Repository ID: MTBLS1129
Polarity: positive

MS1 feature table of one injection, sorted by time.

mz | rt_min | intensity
537.740 | 4.01 | 1.2e4
893.184 | 4.01 | 7.3e3
675.640 | 4.01 | 7.0e3
893.856 | 4.01 | 6.6e3
198.940 | 4.01 | 1.4e4
101.950 | 4.01 | 8.5e3
550.154 | 4.02 | 5.5e4
550.945 | 4.02 | 5.4e4
682.931 | 4.02 | 4.8e4
552.136 | 4.02 | 4.5e4
551.344 | 4.02 | 4.3e4
684.173 | 4.02 | 4.1e4
550.351 | 4.02 | 3.4e4
551.935 | 4.02 | 3.3e4
904.558 | 4.02 | 2.7e4
552.336 | 4.02 | 2.5e4
546.746 | 4.02 | 2.0e4
684.924 | 4.02 | 2.0e4
547.739 | 4.02 | 1.9e4
551.541 | 4.02 | 1.7e4
906.210 | 4.02 | 1.7e4
678.923 | 4.02 | 1.6e4
553.128 | 4.02 | 1.6e4
550.552 | 4.02 | 1.5e4
678.672 | 4.02 | 1.1e4
686.896 | 4.02 | 8.0e3
553.315 | 4.02 | 7.7e3
786.597 | 4.02 | 7.6e3
272.933 | 4.02 | 7.6e3
686.643 | 4.02 | 7.5e3
907.868 | 4.02 | 7.1e3
677.394 | 4.02 | 5.5e3
693.938 | 4.03 | 5.8e4
560.943 | 4.03 | 5.7e4
559.160 | 4.03 | 5.6e4
683.179 | 4.03 | 5.4e4
695.178 | 4.03 | 5.3e4
558.758 | 4.03 | 4.9e4
560.744 | 4.03 | 4.1e4
696.671 | 4.03 | 3.4e4
919.233 | 4.03 | 3.2e4
694.689 | 4.03 | 3.0e4
560.349 | 4.03 | 2.8e4
685.667 | 4.03 | 2.8e4
559.360 | 4.03 | 2.7e4
556.544 | 4.03 | 2.6e4
920.892 | 4.03 | 2.5e4
561.937 | 4.03 | 2.0e4
922.875 | 4.03 | 1.3e4
562.121 | 4.03 | 1.1e4
689.678 | 4.03 | 1.1e4
702.430 | 4.03 | 1.1e4
697.901 | 4.03 | 1.0e4
564.922 | 4.03 | 1.0e4
923.216 | 4.03 | 9.2e3
670.406 | 4.03 | 7.9e3
562.721 | 4.03 | 7.7e3
561.519 | 4.03 | 7.0e3
699.654 | 4.03 | 5.4e3
704.944 | 4.03 | 5.7e4
706.185 | 4.03 | 5.6e4
569.949 | 4.03 | 5.2e4
569.156 | 4.03 | 3.9e4
933.914 | 4.03 | 3.8e4
705.698 | 4.03 | 3.7e4
706.935 | 4.03 | 3.0e4
565.348 | 4.03 | 3.0e4
564.356 | 4.03 | 3.0e4
935.568 | 4.03 | 3.0e4
568.166 | 4.03 | 2.8e4
696.422 | 4.03 | 2.7e4
570.149 | 4.03 | 2.5e4
564.557 | 4.03 | 2.2e4
564.155 | 4.03 | 1.8e4
570.930 | 4.03 | 1.7e4
569.352 | 4.03 | 1.4e4
708.909 | 4.03 | 1.3e4
573.728 | 4.03 | 1.2e4
701.186 | 4.03 | 1.2e4
571.129 | 4.03 | 1.1e4
710.406 | 4.03 | 1.0e4
570.326 | 4.03 | 9.9e3
572.149 | 4.03 | 9.8e3
571.522 | 4.03 | 8.6e3
924.527 | 4.03 | 6.4e3
565.920 | 4.03 | 6.3e3
569.547 | 4.04 | 5.6e4
577.958 | 4.04 | 4.8e4
707.678 | 4.04 | 4.1e4
574.149 | 4.04 | 3.4e4
578.952 | 4.04 | 3.0e4
707.426 | 4.04 | 2.6e4
700.935 | 4.04 | 1.8e4
937.550 | 4.04 | 1.7e4
578.154 | 4.04 | 1.5e4
582.532 | 4.04 | 1.4e4
692.420 | 4.04 | 1.2e4
939.203 | 4.04 | 1.0e4
554.140 | 4.04 | 1.0e4
580.331 | 4.04 | 1.0e4
